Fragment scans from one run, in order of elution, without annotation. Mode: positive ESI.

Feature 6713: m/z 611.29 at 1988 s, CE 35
195.19;14, 196.08;8, 236.13;5, 237.26;4, 365.26;7, 366.31;11,
367.38;5, 368.26;5, 369.22;11, 397.28;44, 398.25;94, 399.23;25,
436.35;8, 437.24;12, 448.23;42, 449.25;100, 450.32;25, 577.53;4,
578.25;30, 579.31;13, 592.34;4, 593.20;7

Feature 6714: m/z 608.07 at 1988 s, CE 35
350.01;6, 353.00;8, 363.24;8, 364.24;4, 367.92;9, 395.22;100,
396.27;22, 427.13;11, 441.93;51, 516.07;3, 561.06;8, 575.04;3,
575.97;12, 576.98;5, 589.42;7, 590.02;60, 591.21;3, 592.05;14

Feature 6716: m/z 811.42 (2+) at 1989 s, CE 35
308.24;5, 456.23;3, 666.13;20, 667.12;3, 680.11;72, 681.02;15,
722.65;19, 727.67;5, 728.49;4, 736.37;100, 737.05;84, 737.98;5,
788.13;27, 789.09;7, 792.80;3, 793.55;11, 802.06;6, 994.47;5,
995.48;4, 1065.49;13, 1066.64;7, 1164.54;25, 1165.56;17, 1166.57;5,
1221.55;10, 1222.59;7

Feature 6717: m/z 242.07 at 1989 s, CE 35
81.27;6, 95.75;17, 100.10;6, 101.95;13, 110.36;7, 121.23;6,
135.21;6, 143.29;8, 144.20;6, 164.25;6, 167.19;12, 168.02;14,
171.16;6, 176.17;5, 184.20;32, 185.64;34, 186.45;5, 188.04;17,
196.12;7, 199.04;13, 201.15;100, 203.92;17, 208.16;7, 213.73;14,
221.35;54, 223.09;46, 224.20;80, 225.04;18, 226.04;8, 227.24;8,
229.18;33, 232.40;5, 233.43;14, 234.09;8, 234.90;16, 242.20;8

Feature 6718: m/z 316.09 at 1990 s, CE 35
95.09;10, 97.19;14, 134.14;11, 175.20;9, 207.05;11, 219.77;18,
229.22;14, 229.90;10, 231.30;13, 241.26;15, 251.97;10, 258.28;9,
261.00;98, 263.18;14, 270.10;17, 272.19;23, 272.97;74, 274.65;71,
275.26;16, 279.13;47, 280.11;12, 281.03;22, 283.25;23, 286.37;12,
287.29;15, 288.05;62, 288.92;11, 293.18;12, 294.08;19, 297.14;100,
298.23;70, 300.49;63, 301.27;35, 303.57;11, 308.24;23, 314.51;21

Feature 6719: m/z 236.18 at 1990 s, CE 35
86.11;72, 87.12;44, 151.05;9, 166.10;100, 221.21;4

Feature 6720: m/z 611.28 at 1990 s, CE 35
195.10;17, 196.15;8, 236.19;8, 237.25;4, 365.24;7, 366.25;13,
368.25;6, 369.28;11, 397.35;53, 398.29;100, 399.26;19, 435.03;4,
436.23;10, 437.30;12, 448.26;49, 449.21;99, 450.31;21, 578.27;37,
579.27;10, 592.42;4, 593.29;9

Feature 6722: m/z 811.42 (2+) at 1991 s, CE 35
308.21;4, 456.21;3, 665.97;20, 666.88;5, 680.08;74, 681.02;13,
722.66;20, 723.58;6, 727.65;5, 728.46;4, 736.40;100, 737.07;79,
788.13;30, 789.02;7, 792.80;4, 793.67;12, 801.69;9, 994.46;6,
995.50;4, 1065.45;13, 1066.53;9, 1164.49;26, 1165.49;16, 1166.57;4,
1221.65;10, 1222.60;6

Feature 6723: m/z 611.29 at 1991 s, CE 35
195.03;15, 196.14;6, 236.16;7, 237.13;4, 365.35;6, 366.25;12,
367.21;4, 368.22;4, 369.20;10, 397.20;41, 398.23;97, 399.19;17,
436.19;5, 437.15;14, 448.19;42, 449.22;100, 450.29;20, 578.29;32,
579.42;8, 592.49;5, 593.20;7

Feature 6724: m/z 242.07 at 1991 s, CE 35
85.15;11, 88.40;6, 98.29;5, 109.08;9, 120.09;7, 129.16;13,
137.22;11, 143.98;10, 149.23;23, 152.27;5, 157.21;27, 165.87;7,
168.12;14, 176.05;18, 178.05;8, 185.57;21, 195.24;9, 197.13;6,
198.22;13, 199.01;8, 200.30;14, 201.04;45, 203.85;21, 206.20;8,
207.22;7, 209.35;13, 210.27;14, 213.78;42, 214.52;5, 219.18;17,
221.51;66, 224.03;100, 225.26;14, 226.81;7, 233.05;12, 234.19;5

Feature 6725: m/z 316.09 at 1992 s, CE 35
95.28;10, 130.15;7, 151.04;7, 153.98;8, 172.20;9, 185.24;8,
188.37;10, 197.32;17, 204.43;9, 218.07;8, 227.19;17, 228.09;7,
230.92;10, 232.27;14, 255.06;11, 259.19;19, 261.12;100, 269.79;18,
271.11;32, 272.48;14, 273.16;41, 274.23;9, 274.93;11, 279.04;11,
285.69;10, 286.33;37, 288.00;79, 296.46;16, 298.04;75, 299.43;25,
300.24;24, 301.30;22, 304.43;9, 306.89;17, 307.89;7, 313.36;7

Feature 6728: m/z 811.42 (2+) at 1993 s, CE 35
665.82;8, 666.52;6, 679.84;27, 680.48;29, 681.48;3, 722.70;14,
727.68;5, 736.58;100, 737.53;20, 787.94;11, 788.62;8, 793.53;8,
801.79;7, 994.43;3, 1065.42;7, 1066.48;5, 1164.57;18, 1165.51;10,
1166.59;3, 1221.62;6, 1222.67;5

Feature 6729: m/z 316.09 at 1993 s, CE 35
120.22;9, 144.05;14, 174.95;24, 191.48;8, 201.27;9, 203.43;26,
232.17;19, 244.30;10, 245.19;11, 250.06;9, 252.38;10, 254.42;16,
259.97;19, 261.16;89, 265.16;12, 270.08;56, 272.38;36, 273.18;21,
274.80;69, 279.05;19, 280.07;21, 285.45;13, 288.20;39, 288.93;9,
292.04;10, 294.08;10, 295.51;38, 297.26;49, 298.13;100, 300.28;45,
301.15;48, 301.82;15, 304.60;24, 306.80;30, 308.02;12, 309.02;8

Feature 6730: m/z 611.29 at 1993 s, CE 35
195.10;12, 196.16;5, 236.17;8, 237.20;4, 365.21;5, 366.23;11,
367.29;4, 368.29;5, 369.20;12, 397.26;41, 398.27;96, 399.33;17,
436.23;8, 437.20;15, 448.24;47, 449.21;100, 450.16;19, 578.31;30,
579.22;7, 592.34;4, 593.14;9

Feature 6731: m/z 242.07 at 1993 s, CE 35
83.10;10, 88.14;30, 95.02;11, 102.45;31, 112.97;9, 135.29;23,
149.08;24, 156.26;27, 157.19;15, 169.15;15, 172.29;18, 176.15;38,
177.81;12, 181.25;67, 182.10;7, 196.34;51, 197.04;10, 198.23;27,
199.09;47, 200.46;44, 201.07;100, 204.14;25, 205.40;24, 206.56;15,
208.15;31, 210.24;11, 213.74;33, 218.74;52, 221.83;43, 223.33;22,
224.17;65, 225.30;40, 227.38;35, 228.13;23, 233.31;17, 242.22;17

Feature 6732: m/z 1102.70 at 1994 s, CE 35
339.27;8, 340.31;8, 357.24;4, 391.02;4, 485.34;14, 486.29;21,
487.25;8, 504.33;7, 505.33;5, 599.41;3, 607.33;9, 608.41;10,
647.31;27, 648.38;31, 665.29;84, 666.30;100, 745.19;4, 746.55;7,
834.36;5, 891.37;5, 892.47;8, 893.46;9, 971.63;7, 989.52;8,
1043.87;10, 1044.65;25, 1074.49;5, 1083.58;9, 1084.58;46

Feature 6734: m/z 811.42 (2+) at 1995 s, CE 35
666.08;13, 679.83;29, 680.56;30, 722.71;14, 727.64;5, 728.45;4,
736.56;100, 737.47;17, 788.06;16, 789.07;6, 793.15;8, 794.14;5,
801.71;6, 994.43;4, 1065.48;7, 1066.53;4, 1164.54;18, 1165.54;9,
1221.56;7, 1222.58;5

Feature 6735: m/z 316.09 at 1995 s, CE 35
123.28;9, 133.34;12, 151.15;21, 158.40;6, 176.29;10, 186.23;11,
215.24;7, 224.96;14, 226.21;13, 230.34;17, 236.93;8, 250.20;13,
252.11;8, 255.52;10, 257.23;10, 260.80;100, 261.88;11, 268.90;12,
270.07;14, 270.87;7, 271.83;16, 273.18;36, 274.35;7, 275.01;22,
278.94;14, 282.30;7, 285.98;31, 288.11;26, 288.96;14, 292.29;18,
295.17;39, 297.32;41, 298.26;56, 300.14;40, 301.27;15, 308.03;17

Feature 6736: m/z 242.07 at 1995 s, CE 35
80.94;9, 84.38;19, 85.10;11, 95.16;30, 102.36;36, 110.30;24,
145.85;12, 147.30;39, 150.91;8, 152.28;20, 158.10;44, 165.70;30,
168.01;13, 178.02;11, 182.40;42, 183.08;25, 185.24;35, 186.33;16,
188.96;34, 196.07;31, 197.31;79, 200.41;100, 201.19;82, 204.03;55,
205.53;59, 206.25;52, 210.20;27, 213.49;23, 214.21;57, 218.77;49,
220.30;16, 221.12;15, 224.10;93, 230.37;24, 232.62;38, 241.84;14

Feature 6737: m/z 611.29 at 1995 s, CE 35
174.17;3, 195.19;16, 196.13;6, 236.20;5, 237.25;4, 365.27;6,
366.25;13, 367.24;4, 368.18;7, 369.28;11, 397.26;45, 398.29;95,
399.27;19, 436.25;8, 437.29;16, 448.20;45, 449.22;100, 450.32;17,
577.67;4, 578.35;27, 579.33;8, 592.54;5, 593.22;8

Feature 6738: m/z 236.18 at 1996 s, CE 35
86.13;69, 87.10;40, 151.15;7, 166.11;100, 221.05;3

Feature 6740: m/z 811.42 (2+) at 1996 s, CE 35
666.04;13, 666.85;3, 679.80;21, 680.53;34, 722.28;5, 722.99;11,
727.72;5, 728.61;4, 736.64;100, 737.50;22, 788.13;20, 789.16;3,
793.46;8, 801.90;10, 994.52;5, 1065.41;6, 1066.45;5, 1164.53;14,
1165.57;13, 1166.53;4, 1221.49;5, 1222.60;5

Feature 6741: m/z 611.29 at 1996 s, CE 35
195.09;13, 196.17;7, 236.15;6, 237.14;4, 365.19;5, 366.17;12,
367.33;5, 368.25;7, 369.22;10, 397.21;47, 398.26;99, 399.28;14,
436.20;6, 437.22;14, 448.18;43, 449.20;100, 450.24;16, 578.16;33,
579.23;9, 592.39;5, 593.27;7

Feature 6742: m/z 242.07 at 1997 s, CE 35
71.25;7, 102.17;11, 108.38;7, 109.23;7, 110.30;7, 121.16;14,
133.08;7, 135.07;5, 136.01;8, 154.10;7, 158.25;13, 165.23;6,
166.31;7, 167.24;13, 168.10;19, 169.11;10, 171.16;5, 186.36;11,
195.97;15, 196.68;6, 199.24;31, 200.08;19, 200.99;71, 204.03;42,
205.95;46, 210.30;7, 211.91;10, 214.15;8, 219.45;10, 221.33;59,
223.35;15, 224.15;100, 225.33;15, 226.05;29, 233.19;15, 242.19;7

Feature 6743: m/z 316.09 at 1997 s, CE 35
139.38;13, 149.23;15, 187.08;19, 191.31;15, 206.95;16, 218.29;20,
218.94;18, 223.25;12, 224.05;16, 243.34;13, 244.27;12, 247.11;20,
252.01;22, 259.24;36, 260.31;38, 261.10;59, 268.19;29, 270.22;28,
273.18;78, 274.19;26, 275.06;29, 277.29;12, 278.74;59, 279.95;29,
287.07;16, 288.19;20, 288.88;22, 296.10;47, 297.24;100, 298.28;74,
300.10;74, 301.11;88, 302.89;24, 306.49;13, 307.19;63, 315.72;26

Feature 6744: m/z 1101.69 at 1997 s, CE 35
339.16;5, 340.18;4, 485.29;11, 486.28;19, 487.33;4, 504.47;4,
514.29;3, 607.54;5, 608.45;9, 633.28;5, 647.28;20, 648.29;22,
665.26;65, 666.31;100, 746.36;5, 835.41;5, 860.44;5, 892.14;7,
893.46;10, 971.52;4, 989.63;8, 1043.91;7, 1044.52;23, 1083.98;4,
1084.60;36

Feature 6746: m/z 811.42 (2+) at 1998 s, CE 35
665.79;5, 666.50;9, 680.10;48, 681.02;10, 722.60;13, 723.53;3,
727.67;4, 736.59;100, 737.47;20, 788.14;20, 789.15;5, 793.57;8,
801.63;5, 994.49;3, 1065.44;8, 1066.50;4, 1164.53;16, 1165.55;9,
1221.57;6, 1222.54;5

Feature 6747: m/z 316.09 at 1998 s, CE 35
133.10;12, 168.22;12, 171.07;12, 199.37;18, 211.48;11, 217.09;10,
229.16;10, 245.22;11, 246.15;14, 252.06;12, 254.20;11, 255.25;13,
256.20;23, 259.13;17, 261.11;35, 270.05;50, 272.01;21, 273.24;27,
274.21;56, 274.90;20, 279.14;51, 286.28;21, 288.12;48, 289.04;10,
290.99;11, 294.08;15, 295.07;13, 297.19;60, 298.16;100, 298.94;14,
300.21;57, 306.10;19, 306.99;17, 308.18;13, 308.78;14, 312.08;11

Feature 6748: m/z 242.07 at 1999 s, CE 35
88.23;19, 99.12;8, 110.34;6, 122.82;8, 127.27;7, 130.26;20,
135.65;9, 138.05;5, 150.25;13, 157.08;8, 158.46;12, 159.26;7,
168.78;12, 171.25;7, 172.14;8, 185.93;17, 189.09;12, 198.02;8,
200.90;100, 204.13;17, 205.19;30, 205.92;19, 208.12;6, 212.07;10,
214.37;9, 221.00;13, 221.66;36, 222.88;8, 224.12;86, 224.81;6,
226.70;13, 227.90;8, 228.55;8, 230.39;9, 232.91;59, 242.08;7

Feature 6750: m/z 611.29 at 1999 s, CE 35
174.10;3, 195.07;15, 196.16;5, 236.19;7, 237.19;4, 365.29;5,
366.25;12, 367.20;4, 368.23;6, 369.18;11, 397.23;44, 398.28;98,
399.25;16, 435.29;4, 436.25;7, 437.23;13, 448.23;51, 449.23;100,
450.21;18, 578.27;35, 579.37;11, 592.35;5, 593.27;8

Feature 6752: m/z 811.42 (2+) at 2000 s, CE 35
666.10;14, 680.10;49, 681.09;9, 722.61;14, 727.66;5, 736.60;100,
737.48;23, 788.10;21, 788.95;5, 793.12;8, 793.98;6, 801.60;4,
994.49;4, 1065.47;8, 1066.57;4, 1164.57;18, 1165.59;9, 1221.57;7,
1222.61;4

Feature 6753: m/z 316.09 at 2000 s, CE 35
120.12;5, 133.93;7, 188.88;12, 204.19;7, 216.38;7, 222.99;5,
223.73;26, 228.27;11, 233.13;9, 236.71;8, 245.44;10, 253.10;6,
256.20;8, 261.03;100, 262.09;11, 270.00;28, 272.13;15, 273.10;51,
274.16;18, 275.04;21, 279.07;6, 282.25;5, 284.29;8, 284.99;10,
287.51;26, 288.14;19, 289.91;6, 294.27;14, 295.07;12, 297.37;33,
298.29;39, 299.60;9, 300.36;38, 301.30;13, 307.47;27, 308.17;8

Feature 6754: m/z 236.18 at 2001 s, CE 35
86.08;58, 87.10;35, 151.15;10, 166.09;100, 221.09;4

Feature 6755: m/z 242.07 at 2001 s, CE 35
80.91;15, 97.23;17, 102.16;13, 109.15;19, 123.36;26, 125.07;26,
137.34;24, 144.22;15, 156.16;36, 157.24;64, 167.28;33, 168.05;27,
171.59;39, 180.07;28, 182.04;14, 183.94;28, 185.42;28, 186.18;22,
188.83;29, 197.82;18, 198.90;17, 200.22;36, 201.14;69, 204.16;62,
206.21;52, 208.24;15, 211.09;23, 214.07;57, 218.70;40, 221.28;85,
223.38;58, 224.19;100, 225.06;23, 227.07;72, 229.95;42, 232.64;51

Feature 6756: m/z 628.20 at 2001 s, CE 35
191.10;7, 207.13;16, 223.04;44, 224.11;16, 240.36;8, 355.19;20,
356.19;36, 370.97;56, 371.91;61, 407.21;8, 415.21;8, 419.81;7,
445.82;37, 498.43;8, 499.46;12, 533.06;10, 541.83;21, 543.22;28,
548.75;100, 549.47;16, 558.84;13, 567.77;18, 573.44;55, 579.61;26,
582.94;29, 585.17;9, 592.22;8, 593.50;37, 598.41;12, 606.05;14,
610.01;24, 611.16;33, 612.08;8, 613.38;9, 614.12;17, 616.90;10

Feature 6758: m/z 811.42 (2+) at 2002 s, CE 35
308.18;3, 456.21;4, 665.83;15, 666.56;11, 680.06;71, 681.02;14,
722.33;11, 723.01;14, 727.71;6, 736.43;100, 737.08;83, 788.10;33,
789.12;6, 793.26;12, 794.06;6, 801.36;4, 802.11;9, 994.43;5,
995.53;3, 1065.46;9, 1066.46;7, 1164.55;21, 1165.55;14, 1166.65;5,
1221.55;9, 1222.53;6, 1223.54;4

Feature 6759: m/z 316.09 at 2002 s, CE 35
102.23;9, 130.36;11, 134.96;18, 147.26;11, 160.17;11, 176.21;11,
182.30;9, 185.24;10, 187.21;9, 207.12;11, 213.42;11, 218.39;20,
219.00;20, 227.22;14, 228.10;23, 231.99;11, 240.91;20, 245.93;19,
261.06;74, 270.10;17, 272.37;21, 273.11;41, 275.03;15, 279.09;18,
279.95;10, 285.62;20, 287.87;100, 289.39;15, 290.17;10, 295.24;13,
296.21;13, 297.37;42, 298.14;53, 300.27;63, 306.48;40, 307.28;10

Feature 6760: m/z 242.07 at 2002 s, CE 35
84.10;6, 88.12;7, 102.29;12, 109.31;7, 110.11;7, 111.15;15,
135.42;7, 140.14;13, 142.19;8, 153.31;5, 158.23;23, 163.72;9,
166.38;11, 169.85;12, 171.07;8, 182.53;7, 183.20;7, 186.16;7,
196.26;6, 197.07;27, 199.21;23, 200.75;100, 204.08;40, 206.15;30,
210.13;11, 213.38;11, 214.05;7, 219.14;10, 221.52;44, 222.97;6,
224.20;56, 225.23;32, 227.27;10, 229.69;18, 233.19;28, 234.85;9

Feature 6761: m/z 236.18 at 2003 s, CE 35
86.09;65, 87.13;37, 151.08;8, 166.06;100, 221.16;3

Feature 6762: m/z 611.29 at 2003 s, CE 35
195.20;13, 196.19;7, 236.24;5, 237.12;4, 365.22;7, 366.23;13,
367.26;5, 368.23;7, 369.23;10, 397.22;40, 398.24;98, 399.25;20,
436.15;8, 437.16;13, 448.15;38, 449.19;100, 450.21;23, 578.26;27,
579.31;9, 592.98;13

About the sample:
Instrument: LTQ-FT (Thermo Fisher Scientific)
Sample: blank injection
Title: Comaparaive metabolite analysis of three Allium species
